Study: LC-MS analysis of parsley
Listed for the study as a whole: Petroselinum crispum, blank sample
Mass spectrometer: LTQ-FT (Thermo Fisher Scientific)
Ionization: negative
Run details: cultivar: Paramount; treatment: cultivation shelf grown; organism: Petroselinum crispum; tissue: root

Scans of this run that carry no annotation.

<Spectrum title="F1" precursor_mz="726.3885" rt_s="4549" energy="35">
<mz>679.2448 680.3409 698.4017 399.1008 313.2152 398.1879 476.4758 501.4672 551.5691 682.8832 367.2659 707.4354 400.2029 397.2957</mz>
<h>100 55 14 8 6 5 5 5 4 4 4 4 3 3</h>
</Spectrum>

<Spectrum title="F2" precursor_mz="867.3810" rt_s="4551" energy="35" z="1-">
<mz>703.4452 433.1608 592.4901 588.4645 594.5535 738.5540 301.8468 555.6522 473.3525 840.4568 607.4478 775.1508 776.4042 850.2695</mz>
<h>100 76 56 54 52 40 37 35 33 31 29 28 26 26</h>
</Spectrum>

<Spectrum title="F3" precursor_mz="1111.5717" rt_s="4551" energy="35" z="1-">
<mz>1093.1909 946.6617 649.3425 1081.4105 982.8906 1042.0115 645.1674 852.1055 575.3691 630.2999 1051.1282 803.1066 595.4111 987.3774</mz>
<h>100 73 62 53 50 48 46 45 44 37 32 27 25 20</h>
</Spectrum>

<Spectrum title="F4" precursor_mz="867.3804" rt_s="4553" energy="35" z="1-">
<mz>849.7027 823.4167 822.6140 643.3881 470.4152 649.6279 539.4382 806.1734 720.3525 779.5198 862.9792 432.7120 727.4637 677.5483</mz>
<h>100 66 52 49 48 33 32 32 31 30 28 28 26 25</h>
</Spectrum>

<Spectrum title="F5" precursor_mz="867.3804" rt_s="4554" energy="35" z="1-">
<mz>850.2498 355.2753 805.8332 853.5460 849.4765 664.1862 795.7303 719.8012 440.4302 433.2303 697.2990 445.4123 750.6800 420.4849</mz>
<h>100 80 70 60 59 50 40 40 38 36 35 34 25 23</h>
</Spectrum>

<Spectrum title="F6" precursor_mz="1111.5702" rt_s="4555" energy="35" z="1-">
<mz>1093.2422 829.5784 1067.3625 853.3699 995.0173 740.0637 683.5452 684.7433 798.2656 931.6732 776.5444</mz>
<h>100 83 68 58 25 24 20 11 9 8 8</h>
</Spectrum>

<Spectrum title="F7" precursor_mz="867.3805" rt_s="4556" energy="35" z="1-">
<mz>717.0324 852.3787 515.0594 823.2217 688.4858 596.1818 517.4600 751.2003 627.2722 809.6924 832.8906 740.3077 715.3162 854.4234</mz>
<h>100 90 82 72 71 70 66 43 40 39 38 35 35 33</h>
</Spectrum>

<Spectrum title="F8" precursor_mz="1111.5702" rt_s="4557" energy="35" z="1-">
<mz>838.9935 1084.2939 623.3689 620.5715 983.6606 1022.0330 1095.0632 942.4097 947.3590 1052.2324 878.4452 486.1743</mz>
<h>100 99 97 64 54 46 41 37 36 34 29 24</h>
</Spectrum>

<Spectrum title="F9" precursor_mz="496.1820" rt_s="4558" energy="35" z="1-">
<mz>174.9334 329.2539 389.3264 433.1078</mz>
<h>100 6 3 3</h>
</Spectrum>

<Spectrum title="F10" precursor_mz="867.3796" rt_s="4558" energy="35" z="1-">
<mz>537.2702 525.5445 850.6104 491.0091 779.1367 674.4549 557.0605 517.0580 675.3173 461.4255 847.0151 719.5593 565.2877 512.5889</mz>
<h>100 93 81 54 54 48 46 33 33 29 29 27 23 16</h>
</Spectrum>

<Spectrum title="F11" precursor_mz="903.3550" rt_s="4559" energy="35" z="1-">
<mz>885.4378 709.1428 855.3242 886.3948 641.5182 513.3328 352.8589 645.2573 727.3503 306.1264 545.5252 311.0787 845.6525 555.8941</mz>
<h>100 87 85 52 49 37 34 34 34 29 26 25 23 22</h>
</Spectrum>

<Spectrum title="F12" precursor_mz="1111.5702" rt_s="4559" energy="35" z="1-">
<mz>1016.7964 1068.3618 1052.2771 966.7830 1081.1375 782.2279 531.3898 946.3696</mz>
<h>100 74 61 53 25 23 23 18</h>
</Spectrum>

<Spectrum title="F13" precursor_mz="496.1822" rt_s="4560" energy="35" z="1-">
<mz>174.9745 329.2683 371.1609 432.7523 373.0496</mz>
<h>100 7 6 4 3</h>
</Spectrum>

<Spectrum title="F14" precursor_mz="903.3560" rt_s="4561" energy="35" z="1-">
<mz>709.1309 765.3068 351.1242 885.2634 739.4548 613.9600 873.4890 502.9991 875.3215 563.6478 487.2771 688.2788 697.1433 829.2222</mz>
<h>100 99 83 58 56 48 38 38 37 35 30 25 23 23</h>
</Spectrum>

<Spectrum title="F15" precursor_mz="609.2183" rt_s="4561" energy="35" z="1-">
<mz>367.2477 577.6892 590.4196 175.0536 593.3559 252.8904 315.2412 537.4741 321.2540 293.0894 591.1870 547.3110 352.2253 348.3912</mz>
<h>100 44 38 36 30 25 20 20 16 15 12 11 11 10</h>
</Spectrum>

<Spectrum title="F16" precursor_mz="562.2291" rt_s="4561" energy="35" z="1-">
<mz>269.1463 174.9252 431.2303 176.0206 374.0001 311.1902 413.2230 519.5880 434.1993 443.1691</mz>
<h>100 39 23 8 6 5 5 4 4 3</h>
</Spectrum>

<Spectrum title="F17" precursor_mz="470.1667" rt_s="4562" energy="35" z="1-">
<mz>174.9795 175.9446 289.2440 329.2046</mz>
<h>100 6 3 3</h>
</Spectrum>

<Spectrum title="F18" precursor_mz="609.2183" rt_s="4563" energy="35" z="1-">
<mz>367.2067 175.0614 580.9421 271.0877 415.2747 461.4203 352.4257 531.3682 495.0724 565.6010 430.3800 521.4030 397.2334 269.2421</mz>
<h>100 30 20 16 12 11 10 9 9 6 6 6 5 5</h>
</Spectrum>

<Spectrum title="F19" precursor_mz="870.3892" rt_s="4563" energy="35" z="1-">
<mz>419.0475 389.3794 597.6934 418.2073 707.2317 648.3625 563.4797 825.7752 306.3492 782.4379 706.1462 520.8043 562.1144 824.2789</mz>
<h>100 30 24 22 22 20 16 15 15 14 14 13 12 12</h>
</Spectrum>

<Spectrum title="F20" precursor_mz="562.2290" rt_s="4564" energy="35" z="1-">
<mz>269.1443 175.0741 431.2916 176.0625 413.2820 330.1892 311.1457 442.9762 329.2615 433.3987 519.4895</mz>
<h>100 55 21 16 12 10 4 4 4 4 3</h>
</Spectrum>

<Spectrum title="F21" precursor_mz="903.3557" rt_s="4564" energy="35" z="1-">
<mz>874.8948 573.4112 860.3720 768.1658 772.2742 886.5772 841.3145 306.2153 733.5624 450.4800 726.7704 793.8622 808.8194 339.1450</mz>
<h>100 55 16 15 14 14 14 12 12 9 9 8 7 5</h>
</Spectrum>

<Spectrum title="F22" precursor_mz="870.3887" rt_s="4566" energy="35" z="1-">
<mz>493.6885 747.6094 851.3980 433.1789 581.5917 709.6212 405.1682 825.6868 809.7061 362.2990 535.6257 332.3060 662.3174 435.0894</mz>
<h>100 88 58 47 45 42 39 32 31 29 29 27 24 23</h>
</Spectrum>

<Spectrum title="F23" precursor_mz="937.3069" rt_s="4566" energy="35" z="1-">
<mz>625.2458 817.1602 773.3049 745.2410 679.2264 461.2289 623.2936 653.1143 639.3337 581.2096 611.3084 772.6603 799.4319 609.3091</mz>
<h>100 52 32 18 14 14 9 8 6 6 5 5 4 3</h>
</Spectrum>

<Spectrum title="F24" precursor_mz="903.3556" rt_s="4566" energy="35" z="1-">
<mz>886.4943 826.5331 806.3342 477.5726 870.3578 556.5021 680.8452 470.2634 798.6229 717.0888 478.7163 868.1553 808.3907 751.5192</mz>
<h>100 66 52 34 29 29 29 26 25 25 18 17 17 15</h>
</Spectrum>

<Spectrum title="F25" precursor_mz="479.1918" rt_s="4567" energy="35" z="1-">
<mz>175.0536 433.2149 373.0695 289.3208 431.4856</mz>
<h>100 14 8 7 3</h>
</Spectrum>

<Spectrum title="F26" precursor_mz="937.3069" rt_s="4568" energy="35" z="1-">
<mz>625.2805 817.3260 773.2258 745.2316 461.3374 679.3654 639.2435 611.4780 799.4459 623.3340 816.7032 653.2201 581.3071</mz>
<h>100 42 26 18 12 9 6 6 6 5 5 5 5</h>
</Spectrum>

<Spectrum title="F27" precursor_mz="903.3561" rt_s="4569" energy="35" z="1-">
<mz>887.3627 886.2204 515.5217 543.9924 471.4240 729.1755 759.5404 861.2588 875.6519 701.9783 274.9875 857.4470 809.5725 798.6325</mz>
<h>100 84 45 43 41 28 27 24 22 22 21 21 20 19</h>
</Spectrum>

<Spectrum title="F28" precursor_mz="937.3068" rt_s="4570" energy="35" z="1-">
<mz>625.2684 817.2238 626.3530 773.2964 818.2822 745.3562 679.2972 774.3734 461.2471 623.3953 653.1481 611.3571 746.3318 639.2842</mz>
<h>100 55 31 30 18 15 13 13 13 8 8 7 6 6</h>
</Spectrum>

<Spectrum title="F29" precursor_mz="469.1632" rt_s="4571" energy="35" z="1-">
<mz>174.9784 176.0263 373.0661</mz>
<h>100 7 4</h>
</Spectrum>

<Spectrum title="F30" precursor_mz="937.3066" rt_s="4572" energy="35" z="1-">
<mz>625.2567 817.2003 626.3368 773.2641 818.1919 745.2612 679.2877 774.2974 461.2473 653.1234 746.3135 611.3483 623.3345 639.3691</mz>
<h>100 51 36 28 21 15 15 15 13 7 7 7 7 5</h>
</Spectrum>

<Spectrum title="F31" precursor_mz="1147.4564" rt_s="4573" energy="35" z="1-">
<mz>1103.0171 609.4889 1117.5093 1128.9606 874.2955 773.3761 791.2163 1009.2146 653.2980 873.6492 765.3108 642.3909 967.5573</mz>
<h>100 72 61 56 38 35 21 21 15 14 11 11 6</h>
</Spectrum>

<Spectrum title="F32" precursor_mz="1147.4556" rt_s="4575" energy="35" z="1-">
<mz>1008.6851 1009.4904 879.6237 1103.3184 677.6603 651.4818 775.4080 1111.6643 486.1643 874.2474 887.5081 357.2123</mz>
<h>100 58 33 24 23 21 15 15 10 9 9 8</h>
</Spectrum>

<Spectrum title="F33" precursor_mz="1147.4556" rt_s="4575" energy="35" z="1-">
<mz>810.6263 597.1261 937.7278 1010.1920 579.6533 1059.3451 968.6493 875.4758 1019.3578 502.2921 938.6389 714.2926 1089.3497 984.2745</mz>
<h>100 54 34 34 29 27 19 19 19 17 15 15 15 14</h>
</Spectrum>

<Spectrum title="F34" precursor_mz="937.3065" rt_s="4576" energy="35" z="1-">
<mz>626.2704 818.2262 625.3278 774.2908 627.3798 819.3198 746.3772 680.3311 775.3548 773.5144 462.2150 817.2980 654.1976 461.1429</mz>
<h>100 68 53 31 30 23 22 16 14 13 12 12 10 10</h>
</Spectrum>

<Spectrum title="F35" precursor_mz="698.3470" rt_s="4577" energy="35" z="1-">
<mz>272.2082 425.4344 254.1071 306.0609 680.3782 569.4579 271.2440 679.1594 210.0242 535.0755 288.0594 236.1623 466.4731</mz>
<h>100 71 59 33 30 19 19 6 6 4 4 3 3</h>
</Spectrum>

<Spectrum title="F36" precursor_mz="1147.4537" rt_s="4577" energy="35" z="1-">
<mz>597.3082 1130.7271 1089.5747 810.6978 1010.5862 1027.2396 889.9083 1000.2344 965.5663 1134.1851 1008.7909 1011.5251 630.3651 966.6084</mz>
<h>100 37 37 34 34 27 26 24 23 20 19 18 18 15</h>
</Spectrum>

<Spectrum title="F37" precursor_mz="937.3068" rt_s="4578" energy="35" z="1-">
<mz>626.2949 818.2021 625.3467 627.3734 819.2043 775.3434 774.2560 746.3391 680.3234 747.4620 817.2729 773.3487 681.2256 461.3475</mz>
<h>100 71 68 64 45 34 28 16 16 14 14 13 10 10</h>
</Spectrum>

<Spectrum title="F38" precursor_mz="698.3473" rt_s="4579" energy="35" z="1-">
<mz>272.1154 425.3426 254.1234 306.1458 680.2375 271.1164 210.1116 679.3192 569.3458 535.2995 273.1744 515.4290 602.5833</mz>
<h>100 70 66 41 36 22 9 6 5 4 3 3 3</h>
</Spectrum>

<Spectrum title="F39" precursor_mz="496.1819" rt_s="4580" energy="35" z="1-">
<mz>174.9756 175.9859 432.6774 289.2827 373.2103 329.2845</mz>
<h>100 11 6 5 5 3</h>
</Spectrum>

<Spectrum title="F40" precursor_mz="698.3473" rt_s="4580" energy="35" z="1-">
<mz>272.1909 254.1019 425.3163 426.3939 306.1799 681.4212 273.1656 680.3165 570.4999 307.1770 255.1620 569.3211 210.0865 381.3293</mz>
<h>100 59 42 32 31 23 23 19 14 11 11 10 9 4</h>
</Spectrum>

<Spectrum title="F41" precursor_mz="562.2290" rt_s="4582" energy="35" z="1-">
<mz>174.9968 269.1714 329.2486 372.9060 289.2673 544.2215 431.4089 484.3080 433.0609 528.9111 524.2904 166.8437 205.0657 380.8759</mz>
<h>100 38 18 18 17 13 13 9 6 6 6 5 4 4</h>
</Spectrum>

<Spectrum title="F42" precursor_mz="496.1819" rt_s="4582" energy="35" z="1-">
<mz>175.0124 175.9940 373.1544 289.2227 290.3365 432.9625 451.1419 341.2385 434.1836 453.1361</mz>
<h>100 13 6 5 5 4 4 4 4 3</h>
</Spectrum>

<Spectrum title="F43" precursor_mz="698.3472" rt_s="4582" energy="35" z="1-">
<mz>272.0975 254.1171 425.3245 306.0979 680.3731 681.3444 426.2998 273.1337 271.0611 569.4454 255.1293 210.0983 357.4188 570.3867</mz>
<h>100 64 53 35 21 20 20 16 14 11 11 10 5 5</h>
</Spectrum>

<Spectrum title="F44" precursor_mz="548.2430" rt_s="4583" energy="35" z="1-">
<mz>504.2905 470.3115 280.1718 426.3370 530.3823 452.2239 314.2303 486.5288 514.2570 502.4459 306.3029 408.3199 510.0529 395.1628</mz>
<h>100 96 34 32 23 19 18 16 15 11 11 9 8 8</h>
</Spectrum>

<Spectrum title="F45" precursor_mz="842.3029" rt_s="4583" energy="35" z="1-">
<mz>824.7026 827.3605 798.5541 408.0162 633.8102 752.0097 558.4579 704.0928 306.2161 804.3454 805.6902 807.6673 809.3956 319.3908</mz>
<h>100 100 98 80 76 70 67 67 62 54 52 51 48 48</h>
</Spectrum>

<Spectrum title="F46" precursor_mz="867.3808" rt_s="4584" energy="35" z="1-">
<mz>757.6310 848.5392 850.0599 746.3514 799.3690 667.5259 575.4786 597.5102 722.0163 781.7117 737.2401 820.6198 621.1163 831.5306</mz>
<h>100 64 59 49 40 32 30 28 28 27 25 22 19 19</h>
</Spectrum>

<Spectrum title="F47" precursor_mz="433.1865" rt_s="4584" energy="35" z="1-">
<mz>389.1912 415.1856 371.3640 185.1096 278.9886 387.4314 373.1065 401.2397 152.8611 323.2335 329.2823 150.9171 217.0846 345.3163</mz>
<h>100 71 57 47 41 40 39 37 24 23 23 21 21 19</h>
</Spectrum>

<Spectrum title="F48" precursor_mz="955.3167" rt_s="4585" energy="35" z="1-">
<mz>803.3356 835.2009 463.2369 491.3338 773.1617 683.1899 817.2965 937.3743 893.1802 643.2505 653.0341 679.2582</mz>
<h>100 40 23 20 19 10 10 4 4 4 4 3</h>
</Spectrum>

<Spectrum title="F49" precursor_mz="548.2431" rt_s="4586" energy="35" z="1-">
<mz>504.3480 470.4470 452.3379 280.0925 486.3432 514.3165 314.1667 395.3341 382.0591 496.3677 344.0817 530.4874 460.3298 418.0324</mz>
<h>100 68 39 29 20 16 13 11 11 10 8 6 6 5</h>
</Spectrum>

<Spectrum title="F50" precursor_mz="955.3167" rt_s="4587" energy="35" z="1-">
<mz>803.2255 835.2269 491.2352 463.1894 683.2958 773.3341 817.1448 545.2793 653.0506 679.2446</mz>
<h>100 47 23 20 13 13 9 5 4 4</h>
</Spectrum>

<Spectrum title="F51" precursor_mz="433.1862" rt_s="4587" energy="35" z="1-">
<mz>389.3891 357.3731 387.1077 388.7353 329.2434 152.9606 401.4615 185.0491 361.3388 351.3658 369.3572 405.3140 261.1047 328.4058</mz>
<h>100 56 46 36 31 29 28 24 20 17 16 16 16 15</h>
</Spectrum>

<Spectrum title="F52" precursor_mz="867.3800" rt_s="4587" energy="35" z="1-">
<mz>849.4277 791.6177 669.5003 607.1343 821.0544 593.7610 779.5057 603.2291 711.8069 533.6132 731.4304 274.1345 822.1657 703.4372</mz>
<h>100 53 46 45 45 39 35 34 32 29 28 26 26 26</h>
</Spectrum>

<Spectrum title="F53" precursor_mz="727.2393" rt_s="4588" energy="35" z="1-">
<mz>501.1862 551.2007 533.2119 683.6600 515.3556 368.1306 709.2325 353.1987 682.7519 503.4883 537.0681 327.2460 339.1829 603.3860</mz>
<h>100 74 29 28 24 20 19 18 17 16 14 13 11 11</h>
</Spectrum>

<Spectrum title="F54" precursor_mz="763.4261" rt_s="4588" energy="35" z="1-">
<mz>483.5166 455.5478 551.4520 569.5567 549.5486 613.4551 701.6595 595.5059 537.4979 453.4241 631.3543 717.3276 521.2771</mz>
<h>100 54 41 29 23 15 15 15 10 5 5 3 3</h>
</Spectrum>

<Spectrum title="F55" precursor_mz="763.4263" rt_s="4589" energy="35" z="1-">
<mz>483.5065 551.5794 455.4207 613.4996 549.4564 537.5208 569.6446 701.5832 595.5817 511.4503 523.5720 571.3497 625.5125 513.5693</mz>
<h>100 36 30 24 22 16 16 12 11 7 6 3 3 3</h>
</Spectrum>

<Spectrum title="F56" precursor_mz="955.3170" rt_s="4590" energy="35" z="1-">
<mz>804.3612 835.3855 803.2112 836.2496 491.1648 774.1888 683.2424 463.1395 492.2310 773.0493 684.2005 464.0248 818.2023 653.4639</mz>
<h>100 56 55 48 31 29 24 24 20 18 17 12 9 9</h>
</Spectrum>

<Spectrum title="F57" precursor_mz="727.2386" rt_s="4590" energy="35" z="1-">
<mz>551.2226 501.3017 682.7289 709.3856 395.3436 533.4290 680.2679 369.2768 341.1227 537.1874 368.3104 603.5109 367.2077 350.7378</mz>
<h>100 76 23 23 22 16 14 14 14 13 11 10 9 9</h>
</Spectrum>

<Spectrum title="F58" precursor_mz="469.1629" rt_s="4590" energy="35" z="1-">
<mz>174.9574 175.9690 177.0798 425.1738 289.3626 434.2986 453.3961</mz>
<h>100 9 5 5 4 4 3</h>
</Spectrum>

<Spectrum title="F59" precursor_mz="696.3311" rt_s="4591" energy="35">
<mz>254.1757 272.0592 678.3855 306.1112 652.7413 677.7005 636.0679 567.3926 652.0591 521.2736 649.9374 553.6666 209.1370 632.1298</mz>
<h>100 98 74 68 29 21 16 15 14 13 10 9 9 9</h>
</Spectrum>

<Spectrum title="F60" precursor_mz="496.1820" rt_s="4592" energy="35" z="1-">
<mz>175.0292 433.4004 477.1671 478.2050 329.3726 411.1763 393.2751 409.3138 457.1764 458.0658 432.1195 371.2715 459.8677 343.0363</mz>
<h>100 15 6 6 6 6 5 5 5 4 4 4 3 3</h>
</Spectrum>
